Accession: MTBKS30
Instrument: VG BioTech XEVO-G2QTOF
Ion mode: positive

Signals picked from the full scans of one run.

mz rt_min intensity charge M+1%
187.129 11.86 1.5e2 - -
200.161 11.87 3.5e2 - -
347.180 11.87 2.3e2 - -
788.432 11.87 2.3e2 1 61
897.458 11.87 1.6e2 - -
246.121 11.87 1.6e2 - -
240.157 11.89 3.5e2 - -
202.175 11.89 2.7e2 - -
570.339 11.89 2.6e2 - -
234.964 11.90 1.9e2 - -
129.062 11.90 1.7e2 - -
537.873 11.90 1.6e2 - -
242.290 11.90 1.6e2 - -
527.310 11.94 2.9e2 - -
122.925 11.94 2.4e2 - -
1057.692 11.94 2.2e2 - -
136.022 11.94 1.9e2 - -
100.075 11.94 1.7e2 - -
337.214 11.94 1.4e2 - -
512.308 11.94 1.2e2 - -
493.839 11.95 3.7e2 - -
515.861 11.95 3.4e2 - -
482.295 11.95 3.3e2 - -
548.824 11.95 3.0e2 - -
365.157 11.95 2.2e2 - -
365.177 11.95 1.8e2 - -
483.290 11.95 1.8e2 - -
571.340 11.95 1.6e2 - -
111.018 11.95 1.6e2 - -
927.646 11.95 1.4e2 - -
429.239 11.96 2.8e2 - -
515.848 11.96 2.3e2 - -
231.100 11.96 2.2e2 - -
206.884 11.96 1.8e2 - -
187.124 11.96 1.3e2 - -
184.984 11.96 1.3e2 - -
538.367 11.96 1.2e2 - -
226.176 11.97 3.6e2 - -
706.503 11.97 3.4e2 - -
839.559 11.97 3.2e2 - -
